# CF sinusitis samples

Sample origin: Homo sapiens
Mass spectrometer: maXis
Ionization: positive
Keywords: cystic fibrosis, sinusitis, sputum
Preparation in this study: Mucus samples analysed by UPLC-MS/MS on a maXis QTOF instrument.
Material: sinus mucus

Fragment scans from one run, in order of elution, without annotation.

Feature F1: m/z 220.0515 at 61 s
97.990 (471), 98.988 (771), 101.951 (585), 119.966 (564), 122.953 (614), 127.022 (571), 131.971 (450), 145.036 (999), 170.964 (678), 188.868 (485)

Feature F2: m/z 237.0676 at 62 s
96.997 (260), 115.008 (536), 133.019 (366), 140.962 (246), 150.954 (248), 151.029 (272), 158.973 (342), 161.014 (999), 179.025 (618), 218.934 (269)

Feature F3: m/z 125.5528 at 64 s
96.034 (442), 97.014 (429), 97.993 (999), 99.027 (397), 107.026 (365), 113.968 (346), 115.010 (320), 115.025 (461), 118.922 (679), 124.013 (365)

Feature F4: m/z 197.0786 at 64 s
92.991 (282), 103.012 (491), 121.024 (434), 122.947 (552), 132.977 (304), 138.953 (686), 156.963 (999), 165.039 (274), 174.974 (917), 176.981 (513)

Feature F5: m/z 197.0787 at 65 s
101.952 (360), 121.024 (999), 136.979 (485), 138.953 (599), 140.033 (365), 140.975 (394), 156.962 (588), 170.968 (445), 174.973 (554), 178.921 (519)

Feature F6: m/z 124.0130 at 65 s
88.957 (744), 97.994 (999), 99.032 (574), 104.907 (510), 106.965 (553), 115.009 (617), 115.970 (574), 116.932 (627), 117.046 (510), 122.092 (617)

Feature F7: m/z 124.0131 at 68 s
78.972 (690), 97.012 (642), 97.991 (749), 99.032 (999), 107.075 (654), 110.980 (654), 115.008 (856), 115.955 (619), 115.970 (868), 116.932 (571)

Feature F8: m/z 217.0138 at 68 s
112.995 (322), 114.986 (438), 121.004 (330), 122.950 (904), 138.951 (293), 138.964 (363), 140.960 (561), 156.964 (467), 158.973 (599), 176.981 (999)

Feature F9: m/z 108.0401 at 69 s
97.989 (999), 100.956 (350)

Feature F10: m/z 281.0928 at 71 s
115.009 (454), 134.025 (435), 153.072 (454), 161.013 (999), 164.975 (435), 179.024 (584), 245.902 (616), 248.961 (603), 269.888 (435), 269.918 (480)

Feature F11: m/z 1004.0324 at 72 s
713.672 (306), 811.673 (296), 829.160 (270), 853.160 (347), 853.241 (240), 876.588 (204), 908.611 (280), 943.990 (999), 945.004 (219), 946.040 (255)

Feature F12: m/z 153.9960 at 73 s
97.993 (270), 116.011 (158), 116.932 (619), 118.929 (206), 124.977 (161), 125.940 (176), 133.020 (158), 133.982 (181), 134.943 (999), 135.945 (227)
